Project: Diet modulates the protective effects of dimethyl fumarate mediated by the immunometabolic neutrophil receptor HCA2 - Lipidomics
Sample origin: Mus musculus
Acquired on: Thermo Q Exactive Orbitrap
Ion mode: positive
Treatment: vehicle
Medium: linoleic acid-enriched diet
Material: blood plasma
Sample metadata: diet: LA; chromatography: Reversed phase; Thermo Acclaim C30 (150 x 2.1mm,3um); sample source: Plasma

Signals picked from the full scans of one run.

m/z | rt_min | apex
1201.381 | 11.42 | 8.3e6
882.605 | 11.42 | 7.2e6
1568.162 | 11.42 | 4.4e6
1618.170 | 11.42 | 3.1e6
820.582 | 11.42 | 3.1e6
865.583 | 11.42 | 3.0e6
1606.198 | 11.42 | 2.8e6
1214.385 | 11.42 | 2.6e6
1468.888 | 11.42 | 2.4e6
1673.149 | 11.42 | 2.0e6
1628.670 | 11.42 | 1.9e6
1606.683 | 11.42 | 1.6e6
1592.168 | 11.42 | 1.2e6
848.616 | 11.48 | 1.0e7
832.581 | 11.48 | 6.6e6
831.637 | 11.48 | 3.7e6
1662.161 | 11.48 | 3.5e6
824.558 | 11.48 | 3.4e6
771.641 | 11.48 | 2.0e6
809.086 | 11.48 | 1.9e6
1236.877 | 11.48 | 1.2e6
782.571 | 11.54 | 8.2e6
818.602 | 11.54 | 5.9e6
745.623 | 11.54 | 3.9e6
1644.190 | 11.60 | 1.2e7
718.575 | 11.60 | 1.1e7
1620.190 | 11.60 | 8.9e6
748.586 | 11.60 | 8.8e6
1530.147 | 11.60 | 7.5e6
926.587 | 11.60 | 3.6e6
846.635 | 11.60 | 2.9e6
1695.212 | 11.64 | 7.1e6
1560.193 | 11.64 | 5.3e6
837.702 | 11.64 | 4.1e6
1239.897 | 11.64 | 3.6e6
2063.500 | 11.64 | 3.3e6
1603.146 | 11.64 | 3.3e6
1228.900 | 11.64 | 2.6e6
1624.677 | 11.64 | 2.1e6
2017.988 | 11.64 | 1.9e6
2006.475 | 11.64 | 1.8e6
1612.681 | 11.64 | 1.7e6
1264.402 | 11.64 | 1.6e6
1637.683 | 11.64 | 1.5e6
1632.693 | 11.64 | 1.5e6
2026.494 | 11.64 | 1.4e6
1669.186 | 11.64 | 1.2e6
1610.213 | 11.71 | 1.0e7
812.681 | 11.71 | 7.4e6
836.551 | 11.71 | 6.9e6
812.515 | 11.71 | 6.7e6
2471.817 | 11.71 | 5.8e6
2457.810 | 11.71 | 4.9e6
1658.208 | 11.71 | 3.5e6
812.493 | 11.71 | 3.5e6
2042.518 | 11.71 | 3.4e6
1578.143 | 11.71 | 3.3e6
752.560 | 11.71 | 3.3e6
1670.707 | 11.71 | 3.2e6
2481.814 | 11.71 | 3.2e6
2445.801 | 11.71 | 2.9e6
2447.292 | 11.71 | 2.9e6
2469.805 | 11.71 | 2.8e6
2435.803 | 11.71 | 2.3e6
2031.498 | 11.71 | 2.2e6
2045.494 | 11.71 | 2.2e6
2463.805 | 11.71 | 2.1e6
1663.181 | 11.71 | 2.1e6
2044.006 | 11.71 | 2.1e6
2031.998 | 11.71 | 2.1e6
2058.506 | 11.71 | 2.0e6
2039.003 | 11.71 | 2.0e6
1639.191 | 11.71 | 1.9e6
2440.300 | 11.71 | 1.8e6
2051.000 | 11.71 | 1.7e6
2019.495 | 11.71 | 1.7e6
2456.794 | 11.71 | 1.7e6
2027.999 | 11.71 | 1.7e6
2059.003 | 11.71 | 1.6e6
812.360 | 11.71 | 1.6e6
2424.785 | 11.71 | 1.5e6
836.105 | 11.71 | 1.3e6
2098.493 | 11.71 | 1.2e6
1654.206 | 11.71 | 1.1e6
2082.488 | 11.71 | 1.1e6
2065.013 | 11.77 | 8.6e6
2471.318 | 11.77 | 6.1e6
1252.403 | 11.77 | 4.2e6
2458.311 | 11.77 | 4.0e6
2451.800 | 11.77 | 3.1e6
2076.009 | 11.77 | 1.9e6
2039.497 | 11.77 | 1.9e6
824.108 | 11.77 | 1.8e6
1627.698 | 11.77 | 1.5e6
1652.698 | 11.77 | 1.5e6
1692.703 | 11.77 | 1.3e6
1738.194 | 11.77 | 1.3e6
2430.784 | 11.77 | 1.3e6
1646.708 | 11.83 | 7.8e6
1634.213 | 11.83 | 4.1e6
